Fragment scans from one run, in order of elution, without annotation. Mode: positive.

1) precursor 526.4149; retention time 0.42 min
strong (>30%): 526.417
medium (5-30%): 509.402 526.407 327.195 509.386 88.118

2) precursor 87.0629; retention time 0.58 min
strong (>30%): 87.061
medium (5-30%): 59.049 59.066 69.999 70.031

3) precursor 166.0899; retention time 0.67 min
strong (>30%): 166.089 120.080 120.083 120.075
medium (5-30%): 74.023 77.039 78.045 84.084 103.054 104.999 107.051 108.043 119.936

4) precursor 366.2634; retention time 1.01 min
strong (>30%): 366.258 366.264 88.112 88.115 88.119
medium (5-30%): 88.123 349.294
weak (<5%): 59.062 331.332 349.210 349.257

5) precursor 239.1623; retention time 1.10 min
strong (>30%): 239.160 239.166 179.140
medium (5-30%): 133.085 133.088 89.064 179.136 194.923 197.104 197.126 203.143 207.174 220.983

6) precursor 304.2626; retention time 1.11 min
strong (>30%): 304.265 304.260 219.173 219.168
medium (5-30%): 113.060 199.169 287.224 113.054 111.119 287.155

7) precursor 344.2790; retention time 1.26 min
strong (>30%): 344.280
medium (5-30%): 327.200 327.085 327.195 327.208 327.072 327.213 85.030 327.019 327.190

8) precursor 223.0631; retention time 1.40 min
strong (>30%): 223.065 207.033 207.029 207.025
medium (5-30%): 149.020 177.058 149.028 181.098
weak (<5%): 64.979

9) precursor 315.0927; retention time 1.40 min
strong (>30%): 298.273 298.278 223.061 298.286 266.259 223.067 281.044
medium (5-30%): 248.244 266.250 298.261 207.027 223.055 297.074

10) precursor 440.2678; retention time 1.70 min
strong (>30%): 440.273 440.264 198.989 423.231
medium (5-30%): 423.243 198.985 311.120 423.249 423.257 113.126 180.986 311.100 113.134

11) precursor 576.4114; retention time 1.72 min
strong (>30%): 576.409 576.416
medium (5-30%): 559.376
weak (<5%): 130.152 177.110 201.898 233.188 412.241 456.219 459.042 470.819 470.893 483.678 514.958 516.868 518.240 518.295

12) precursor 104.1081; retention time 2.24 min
strong (>30%): 104.106 104.109
medium (5-30%): 60.084
weak (<5%): 59.081 61.083 62.028 62.053

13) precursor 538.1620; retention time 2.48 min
strong (>30%): 538.158 538.168
medium (5-30%): 521.146 521.130 505.099 283.044 503.389 521.124
weak (<5%): 148.071 536.498

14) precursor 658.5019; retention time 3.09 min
strong (>30%): 658.502 658.495
medium (5-30%): 177.109 232.894 374.228 466.954 504.342 533.757 542.558 554.889 555.179 570.902 597.465 598.830 605.407 605.706 614.812 614.903

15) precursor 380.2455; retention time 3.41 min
strong (>30%): 380.247 321.211 380.242 321.206
medium (5-30%): 102.126 321.201 195.124 339.187 363.317

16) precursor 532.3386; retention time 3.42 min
strong (>30%): 532.331 532.337 532.344
medium (5-30%): 515.418 473.252 473.289 510.369
weak (<5%): 59.068

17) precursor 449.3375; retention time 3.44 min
strong (>30%): 449.332 449.338 449.344 59.062
medium (5-30%): 59.070 348.210 348.273

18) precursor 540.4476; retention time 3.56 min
strong (>30%): 540.452
medium (5-30%): 505.423 523.436 419.022 505.404 523.119 523.420

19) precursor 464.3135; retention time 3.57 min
strong (>30%): 464.313 447.113
medium (5-30%): 447.131 431.084 447.089 429.086

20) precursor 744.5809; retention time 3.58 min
strong (>30%): 744.574 744.589
medium (5-30%): 727.551
weak (<5%): 95.110

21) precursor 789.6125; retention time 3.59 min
strong (>30%): 789.602 789.614 789.622
medium (5-30%): 134.094 727.852 727.890 727.932 728.164 728.496 731.137 744.967 745.245 745.800

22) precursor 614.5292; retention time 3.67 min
strong (>30%): 317.271 317.266 614.538 614.520 317.258 614.531 281.243 281.248
medium (5-30%): 299.253 597.499 299.270

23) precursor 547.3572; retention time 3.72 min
strong (>30%): 547.359
medium (5-30%): 146.976 146.987 305.136 340.982 376.855 400.841 407.408 421.264 441.157 452.011 459.109 465.806 485.153 487.228 487.359 488.264

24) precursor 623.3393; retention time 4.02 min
strong (>30%): 623.348 623.333 623.341
medium (5-30%): 550.375 59.066

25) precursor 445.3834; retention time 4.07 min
strong (>30%): 445.379 445.388 59.062
medium (5-30%): 59.066 341.022 59.079 429.093

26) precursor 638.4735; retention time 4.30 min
strong (>30%): 638.472 638.479
medium (5-30%): 612.477 629.443
weak (<5%): 211.144

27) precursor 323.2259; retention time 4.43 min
strong (>30%): 323.228 323.223
medium (5-30%): 105.066 126.088 158.915 164.920 202.966 207.101 209.084 210.056 219.045 221.080 241.071 246.030 263.983

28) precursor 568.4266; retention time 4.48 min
strong (>30%): 568.426 568.433
medium (5-30%): 551.456 551.462 551.446 551.469 510.391 476.352

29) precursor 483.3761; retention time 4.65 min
strong (>30%): 483.374
medium (5-30%): 474.851 474.860 474.869 59.061 133.087 340.215 475.353

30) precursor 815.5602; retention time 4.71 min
strong (>30%): 815.550 815.566 797.550 797.578
medium (5-30%): 797.542 797.562 797.590 779.518 779.534 797.534 797.518

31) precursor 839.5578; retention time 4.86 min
strong (>30%): 839.555 839.546 839.567
medium (5-30%): 821.561 821.537 803.539 449.326 803.514

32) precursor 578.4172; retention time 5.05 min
strong (>30%): 578.416
medium (5-30%): 560.403 561.484

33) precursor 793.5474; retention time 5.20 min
strong (>30%): 793.549
medium (5-30%): 749.842 589.304 729.801 731.859 733.822 749.760

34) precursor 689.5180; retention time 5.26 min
strong (>30%): 689.524
weak (<5%): 521.869 624.543 628.022 628.259 631.316 637.119 640.515

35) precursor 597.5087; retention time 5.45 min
strong (>30%): 597.517 597.510
medium (5-30%): 580.482 580.496 580.465

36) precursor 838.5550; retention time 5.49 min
strong (>30%): 838.553
medium (5-30%): 820.538 820.558 820.566 820.514 802.482 92.018

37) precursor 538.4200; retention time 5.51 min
strong (>30%): 538.421
medium (5-30%): 281.049 505.097 521.131 281.040 283.049

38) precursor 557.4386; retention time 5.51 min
strong (>30%): 557.438
medium (5-30%): 548.901 167.074 219.116

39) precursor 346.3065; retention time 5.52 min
strong (>30%): 346.301
medium (5-30%): 329.012 324.328
weak (<5%): 74.095 98.993 253.218

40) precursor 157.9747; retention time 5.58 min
strong (>30%): 98.976 98.978
medium (5-30%): 98.959 157.974 97.994 54.988 140.000

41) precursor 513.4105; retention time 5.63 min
strong (>30%): 513.405
medium (5-30%): 504.874 504.858
weak (<5%): 412.270 413.269 429.238 469.028 469.867 471.298 491.425

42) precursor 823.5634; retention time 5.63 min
strong (>30%): 805.557 823.574 823.562 805.573 805.545 805.529
medium (5-30%): 805.581 805.513

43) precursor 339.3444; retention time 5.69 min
strong (>30%): 339.346
medium (5-30%): 322.314 59.064 256.966
weak (<5%): 60.084 86.100 172.072 179.106 184.106 184.148 191.991 199.075 199.179 237.119

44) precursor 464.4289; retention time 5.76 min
strong (>30%): 447.399 447.408 447.414 464.422 464.434 447.390
medium (5-30%): 447.109

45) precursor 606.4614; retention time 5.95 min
strong (>30%): 606.456
medium (5-30%): 606.470
weak (<5%): 80.950 104.108 377.336 456.812 464.265 502.858 503.799 518.969 534.187 544.738 545.117 546.209 548.288 562.151 562.476 562.932

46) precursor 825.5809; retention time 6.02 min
strong (>30%): 825.574 825.587
medium (5-30%): 807.568 807.552 807.584 807.544 807.560 807.596

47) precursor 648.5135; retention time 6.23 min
strong (>30%): 648.517 648.506
medium (5-30%): 184.074 184.067
weak (<5%): 185.076 289.770 295.017 335.201 337.790 519.831 522.918 628.960

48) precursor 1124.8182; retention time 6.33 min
strong (>30%): 1124.808 1124.827
medium (5-30%): 366.913 494.842

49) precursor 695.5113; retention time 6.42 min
strong (>30%): 695.509 695.502 695.517
medium (5-30%): 673.831 458.189 571.887 636.466

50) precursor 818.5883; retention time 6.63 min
strong (>30%): 818.584 818.596
medium (5-30%): 800.558 800.582 800.590 784.576 784.623 800.546

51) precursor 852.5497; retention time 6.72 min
strong (>30%): 852.553 852.545 834.584

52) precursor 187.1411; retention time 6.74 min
strong (>30%): 104.997 88.022 104.986 128.092 142.071 145.093 145.103 169.964 55.063

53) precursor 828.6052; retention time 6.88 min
strong (>30%): 828.598 828.607 828.615 810.583
medium (5-30%): 810.575 810.651

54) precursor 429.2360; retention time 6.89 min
strong (>30%): 59.065 165.089 341.014

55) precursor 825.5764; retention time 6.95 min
strong (>30%): 825.572 825.588
medium (5-30%): 807.574 807.549
weak (<5%): 184.075

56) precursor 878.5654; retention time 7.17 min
strong (>30%): 878.563 878.571
weak (<5%): 153.096

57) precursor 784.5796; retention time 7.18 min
strong (>30%): 784.573 784.581
medium (5-30%): 766.580 766.544
weak (<5%): 125.002 207.097 740.898 748.532

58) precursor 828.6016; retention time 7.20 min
strong (>30%): 828.595 828.603
medium (5-30%): 810.576 810.596

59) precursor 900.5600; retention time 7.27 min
strong (>30%): 900.551 900.564 623.513 623.499 883.520 623.492 883.541 623.485 883.499 883.528
medium (5-30%): 623.524 623.531

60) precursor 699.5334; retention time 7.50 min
strong (>30%): 699.528 699.543
medium (5-30%): 640.468 504.198 513.565 637.632 647.880 648.218 655.885 658.830 668.731 668.775

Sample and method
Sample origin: Homo sapiens
Preparation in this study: Plasma lipid extraction; UPLC (ACQUITY H-Class) coupled to TripleTOF 5600 mass spectrometer.
Material: plasma
Clinical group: cervical intraepithelial neoplasia grade 1
Title: Comparable plasma lipid changes in patients with high-grade cervical intraepithelial neoplasia and patients with cervical cancer
